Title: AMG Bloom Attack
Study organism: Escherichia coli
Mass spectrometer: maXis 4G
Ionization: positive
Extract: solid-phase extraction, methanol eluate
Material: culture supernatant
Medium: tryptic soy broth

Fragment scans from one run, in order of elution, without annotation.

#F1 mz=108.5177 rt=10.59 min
77.9986/22, 80.0525/6, 86.0096/8, 87.0035/100, 90.9037/4, 90.9476/5, 95.0122/8, 95.9179/4, 96.0088/69, 96.0393/4, 97.0093/6, 102.1256/6

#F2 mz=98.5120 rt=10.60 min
78.0002/6, 87.0037/100, 96.0088/98, 97.0086/8

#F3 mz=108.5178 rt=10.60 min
77.9092/9, 78.0648/7, 87.0039/100, 90.9447/15, 96.0102/82, 97.0108/12, 99.0128/12, 99.9479/7, 104.0165/8, 105.0146/29

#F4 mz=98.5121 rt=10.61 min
77.9895/4, 87.0031/61, 96.0087/100

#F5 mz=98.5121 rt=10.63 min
77.9980/6, 82.9959/5, 87.0045/84, 87.0763/8, 92.0329/7, 96.0091/100

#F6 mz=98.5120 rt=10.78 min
80.9724/11, 81.9997/13, 86.0034/9, 87.0050/100, 95.9821/18, 96.0111/41

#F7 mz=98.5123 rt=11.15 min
77.9997/9, 87.0027/100, 95.0094/18, 96.0104/30

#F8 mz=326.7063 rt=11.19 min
86.0955/53, 116.0724/16, 145.0359/11, 147.0806/33, 169.1322/25, 177.0974/13, 181.0759/15, 181.9580/16, 184.1162/13, 185.1602/14, 185.1811/21, 195.1013/12, 197.1298/21, 198.1300/20, 204.9469/17, 211.1405/17, 213.1517/16, 227.1067/15, 230.0562/12, 240.0797/13, 244.1316/100, 245.1360/17, 289.0939/13, 291.9405/16, 302.0359/15, 303.0579/14, 310.2143/38, 323.0448/30

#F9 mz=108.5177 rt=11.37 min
78.0029/8, 87.0035/100, 87.0583/15, 94.0054/9, 95.0116/22, 96.0096/69, 99.9457/8, 104.0165/13

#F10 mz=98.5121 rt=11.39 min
87.0047/40, 90.9472/11, 96.0075/100, 97.0078/4

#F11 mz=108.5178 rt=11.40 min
78.0004/39, 86.0044/8, 87.0045/80, 96.0085/100, 97.0107/11, 105.0137/14

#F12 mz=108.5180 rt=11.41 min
77.0028/9, 77.9978/10, 86.0052/16, 87.0038/100, 87.0449/11, 95.0108/8, 96.0095/41

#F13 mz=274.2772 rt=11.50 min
81.0697/5, 84.0799/6, 88.0637/5, 97.0274/5, 105.0333/7, 140.0818/4, 145.0394/6, 155.1177/5, 155.8759/4, 198.9726/3, 213.8870/5, 214.1328/4, 230.2491/3, 232.1446/7, 235.1012/6, 236.8304/4, 240.9408/5, 243.0455/3, 252.9689/5, 254.2476/9, 256.2415/4, 256.2701/8, 263.9148/7, 272.0190/4, 274.2768/100

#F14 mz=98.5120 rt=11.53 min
86.0079/33, 87.0029/100, 88.0060/51, 96.0080/72, 97.0095/31

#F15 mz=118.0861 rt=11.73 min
76.9340/14, 118.0855/100

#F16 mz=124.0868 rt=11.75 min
78.0328/8, 84.0514/11, 95.0890/10, 105.0674/6, 106.0732/13, 115.9682/10, 117.9577/6, 124.0882/100

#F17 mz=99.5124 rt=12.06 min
78.9994/14, 88.0048/41, 89.0004/19, 91.0398/11, 96.0060/6, 96.8529/5, 96.9893/10, 97.0098/100, 97.0312/3, 97.0869/9, 98.0083/14

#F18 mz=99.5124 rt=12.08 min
78.9978/9, 86.9960/9, 87.0060/11, 87.9447/9, 88.0040/30, 89.0053/10, 89.1057/4, 96.0087/5, 97.0102/100, 98.0088/28

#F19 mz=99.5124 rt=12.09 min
78.9988/9, 88.0032/35, 91.0072/9, 94.9501/13, 96.0081/7, 97.0090/100, 98.0064/7

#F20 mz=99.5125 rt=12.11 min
74.9404/8, 79.0015/7, 87.0061/4, 88.0036/66, 92.9565/3, 93.0013/5, 97.0097/100, 98.0048/20

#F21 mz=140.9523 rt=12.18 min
85.9438/7, 112.9524/8, 117.9422/11, 118.9716/5, 130.9747/5, 140.9531/100

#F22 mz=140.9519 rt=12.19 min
85.0369/13, 113.9432/8, 114.9554/7, 117.9352/23, 118.9380/7, 134.9657/12, 140.9521/100

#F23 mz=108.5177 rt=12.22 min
87.0054/38, 91.0552/10, 96.0094/100

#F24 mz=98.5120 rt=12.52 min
86.0059/6, 87.0047/100, 96.0096/99

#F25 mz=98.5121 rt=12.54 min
77.0000/4, 86.0063/4, 87.0031/45, 88.0221/5, 95.0087/3, 96.0098/100

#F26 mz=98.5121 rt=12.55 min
78.0024/10, 86.9838/15, 87.0047/97, 90.0038/7, 90.9458/3, 95.0143/15, 96.0094/100, 96.0515/6

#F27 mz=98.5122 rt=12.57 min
77.9986/10, 86.0053/7, 87.0036/52, 90.9458/19, 92.0049/5, 96.0098/100, 97.0077/6

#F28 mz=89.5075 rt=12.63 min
77.0045/6, 86.0073/6, 87.0037/100

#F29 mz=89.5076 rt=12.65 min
79.0206/4, 86.0066/11, 87.0045/100

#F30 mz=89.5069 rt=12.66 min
77.9994/18, 82.9992/3, 85.0018/6, 86.0052/5, 87.0040/100, 87.1158/4

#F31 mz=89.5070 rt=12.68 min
86.0053/3, 86.9779/3, 87.0041/100

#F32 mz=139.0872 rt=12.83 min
84.9365/12, 89.9403/12, 96.9338/9, 99.9477/9, 109.0739/6, 111.9444/7, 116.0280/9, 117.9561/8, 121.0728/29, 125.9629/10, 139.0845/100

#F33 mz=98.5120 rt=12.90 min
77.9999/17, 87.0057/87, 96.0101/100, 97.0058/8
